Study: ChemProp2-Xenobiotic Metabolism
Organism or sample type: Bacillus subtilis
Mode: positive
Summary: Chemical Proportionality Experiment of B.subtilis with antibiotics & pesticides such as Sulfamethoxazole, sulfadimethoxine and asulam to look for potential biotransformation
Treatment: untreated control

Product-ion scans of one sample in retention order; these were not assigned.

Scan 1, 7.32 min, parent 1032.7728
mass/charge	226.951	216.923	158.964	90.977	420.886	352.899	80.948	362.925	226.927	488.879	804.461	246.985	852.110	119.118
int	999	631	530	470	289	272	246	150	78	75	72	62	60	60

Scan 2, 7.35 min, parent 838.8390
mass/charge	226.951	158.964	90.977	362.926	294.939	430.914
int	999	502	446	187	62	60

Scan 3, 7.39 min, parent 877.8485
mass/charge	265.962	226.952	129.988	90.977	158.964	197.975	401.936	469.915	362.926	236.075
int	999	853	720	520	461	170	91	76	72	62

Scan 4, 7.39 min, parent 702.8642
mass/charge	226.951	90.977	158.964	362.927	303.338	294.940
int	999	713	616	59	30	25

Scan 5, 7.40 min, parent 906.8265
mass/charge	226.952	158.964	90.977	362.927	430.915	294.939	303.310
int	999	470	429	198	82	40	37

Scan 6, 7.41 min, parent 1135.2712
mass/charge	1135.271	90.977	158.964	226.951	303.338	126.138	241.093	382.047	374.964	240.746
int	999	136	104	104	100	64	58	57	48	45

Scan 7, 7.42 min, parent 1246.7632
mass/charge	226.952	158.964	430.915	362.926	90.977	498.901	226.977	294.939	566.891	634.876	224.739	1041.630	265.963
int	999	309	299	296	203	90	51	50	46	31	29	27	27

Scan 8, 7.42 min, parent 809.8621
mass/charge	265.962	129.988	226.951	90.977	158.964	197.975	303.329	809.863	401.936	62.982	362.923	123.154	157.109
int	999	865	757	749	503	238	214	190	86	82	73	61	60

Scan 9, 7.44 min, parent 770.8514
mass/charge	226.951	90.977	158.964	362.927	294.938	303.330
int	999	619	572	115	35	27

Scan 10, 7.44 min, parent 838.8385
mass/charge	226.951	158.964	90.977	362.926	294.939	430.913	303.321
int	999	504	446	177	56	51	21

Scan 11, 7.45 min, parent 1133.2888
mass/charge	91.058	167.056	239.095	301.059	225.042	299.062	300.062	361.025	222.931	240.095	241.092	359.027	226.043	357.069
int	999	764	686	617	565	490	448	352	349	349	335	294	271	225

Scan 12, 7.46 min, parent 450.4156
mass/charge	74.097	57.071	303.325	80.948	129.988
int	999	135	85	70	47

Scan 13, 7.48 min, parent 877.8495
mass/charge	226.951	265.962	129.988	90.977	158.964	197.975	401.937	362.925	62.983	201.084	178.069	86.104	180.099
int	999	737	547	481	409	179	160	76	74	60	58	55	55

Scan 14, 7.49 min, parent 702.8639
mass/charge	226.951	90.977	158.964	362.926	303.336	294.940
int	999	707	601	62	28	24

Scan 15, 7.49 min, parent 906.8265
mass/charge	226.952	158.964	90.977	362.926	430.913	294.939	303.324
int	999	490	419	204	88	67	61

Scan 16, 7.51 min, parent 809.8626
mass/charge	129.988	265.963	226.951	90.977	158.964	217.249	197.975	809.865	303.316	401.943	56.950
int	999	975	885	800	601	531	266	122	104	72	53

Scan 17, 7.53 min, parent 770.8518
mass/charge	226.952	90.977	158.964	362.926	294.938	303.319
int	999	596	551	98	42	20

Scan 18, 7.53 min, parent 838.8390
mass/charge	226.951	158.964	90.977	362.926	294.939	430.915
int	999	519	478	184	64	54

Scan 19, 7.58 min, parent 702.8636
mass/charge	226.951	90.977	158.964	362.926	294.939
int	999	632	570	58	22

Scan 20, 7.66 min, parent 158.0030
mass/charge	125.003	97.008	106.992	78.998	148.019	113.060	134.973	72.081	120.024	116.961
int	999	338	272	114	72	27	27	25	23	20

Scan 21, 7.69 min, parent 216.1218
mass/charge	188.126	151.938	216.121	133.927	80.948	92.901	174.954	169.950	187.123	131.049	171.100	161.116	199.086	179.895
int	999	822	448	301	167	121	114	78	78	74	74	52	50	41

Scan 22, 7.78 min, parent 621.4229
mass/charge	74.097	183.162	185.159	147.185
int	999	564	160	106

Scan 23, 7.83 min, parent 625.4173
mass/charge	74.097	185.160	183.162	218.970	218.996	303.325	147.186	443.916	351.389
int	999	345	222	135	84	78	68	38	35

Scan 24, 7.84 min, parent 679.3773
mass/charge	132.055	74.097	183.162	205.145	134.052	241.122	243.115	147.186	116.085
int	999	657	196	173	169	112	91	85	57

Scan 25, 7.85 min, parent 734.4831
mass/charge	74.097	183.162	185.159	147.185	75.100	374.935	122.943	56.921
int	999	499	442	130	43	34	31	29

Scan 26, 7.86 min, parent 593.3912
mass/charge	74.097	183.163	185.159	285.011	303.341	147.186	51.895	139.013	116.989
int	999	588	85	69	68	64	51	50	49

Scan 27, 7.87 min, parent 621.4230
mass/charge	74.097	183.162	185.160	147.186
int	999	501	114	99

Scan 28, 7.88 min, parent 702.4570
mass/charge	74.097	183.162	220.245	185.160	147.186	292.226	110.848	93.984	598.918	80.983
int	999	973	176	158	155	62	50	47	46	42

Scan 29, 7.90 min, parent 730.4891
mass/charge	74.097	183.162	185.159	147.186	292.228	403.291
int	999	772	154	141	36	20

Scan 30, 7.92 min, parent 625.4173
mass/charge	74.097	185.159	183.163	147.186	147.907	89.936	244.005	75.101	472.661	392.369	145.095	234.911
int	999	321	252	101	37	35	33	33	31	29	28	27

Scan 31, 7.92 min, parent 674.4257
mass/charge	74.097	183.163	185.159	147.185	179.985	89.052	66.939
int	999	979	179	160	53	49	48

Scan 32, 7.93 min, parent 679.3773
mass/charge	132.055	74.097	134.052	183.162	241.120	205.143	185.159	350.186	352.184	424.729	375.263	193.867
int	999	663	212	200	172	166	109	108	98	73	70	67

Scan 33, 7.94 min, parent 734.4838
mass/charge	74.097	185.159	183.163	147.186	217.773	217.747	294.226	184.165	303.327	75.100	672.142	475.298	240.158
int	999	536	502	133	97	60	42	41	41	29	25	23	22

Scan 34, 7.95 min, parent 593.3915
mass/charge	74.097	183.163	147.185	185.160	135.083	181.175
int	999	501	105	83	35	35

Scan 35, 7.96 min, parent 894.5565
mass/charge	183.163	74.097	185.159	403.290	147.185	401.291	292.232	294.227	225.049	356.868	82.956
int	999	675	337	264	157	131	66	62	55	55	52

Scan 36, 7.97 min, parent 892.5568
mass/charge	183.162	74.097	217.773	401.294	185.160	403.290	147.185	303.327	292.230	513.286	128.002	92.045
int	999	727	340	188	149	109	108	82	58	50	48	45

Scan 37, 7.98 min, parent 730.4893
mass/charge	74.097	183.162	185.159	147.186	292.226	401.295
int	999	821	150	131	40	22

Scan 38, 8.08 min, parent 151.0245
mass/charge	94.029	107.086	123.055	151.024	123.081	131.954	95.086	81.070	105.070	109.065	67.055	95.050	109.102	93.070
int	999	810	726	725	700	699	672	553	532	501	374	358	307	299

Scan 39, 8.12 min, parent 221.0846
mass/charge	91.058	73.047	221.085	193.159	111.081	121.065	175.149	114.074	107.086	57.070	119.086	109.101	206.162
int	999	537	83	50	46	39	38	34	31	27	27	22	21

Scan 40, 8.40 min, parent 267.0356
mass/charge	91.058	73.048	219.231	229.002	265.021	252.983	247.014	133.849	126.945	239.080	128.906
int	999	669	515	335	219	192	139	120	117	117	112

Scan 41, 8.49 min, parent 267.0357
mass/charge	91.058	73.047	229.001	267.034	252.984	265.020	250.797	98.046	203.960	132.846
int	999	566	236	225	188	185	107	106	105	103

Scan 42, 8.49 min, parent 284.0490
mass/charge	269.978	284.049	91.058	73.047	267.996	50.898	85.992	88.947
int	999	292	209	131	114	103	101	97

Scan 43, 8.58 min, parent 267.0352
mass/charge	91.058	73.047	229.001	203.881
int	999	551	352	239

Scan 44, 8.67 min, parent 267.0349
mass/charge	91.058	73.047	252.984	89.917
int	999	591	247	159

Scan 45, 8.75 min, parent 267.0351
mass/charge	91.058	73.047	229.002	252.984	78.876	240.948	113.027	73.082
int	999	905	364	175	172	171	160	139

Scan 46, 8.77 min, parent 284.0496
mass/charge	269.979	270.003	91.058	284.051	130.066	267.998	268.976	194.017	68.073	100.973	52.965
int	999	351	247	216	180	176	130	102	101	96	91

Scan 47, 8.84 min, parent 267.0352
mass/charge	91.058	73.047	229.001	84.985	153.963
int	999	708	332	250	176

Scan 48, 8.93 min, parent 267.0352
mass/charge	91.058	73.047	229.001	252.984	267.032	227.022	187.774	51.037
int	999	870	370	227	211	174	108	100

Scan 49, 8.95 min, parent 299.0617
mass/charge	299.062	285.028	268.996	283.027	223.275	91.058	73.048	225.041
int	999	671	203	125	123	111	77	61
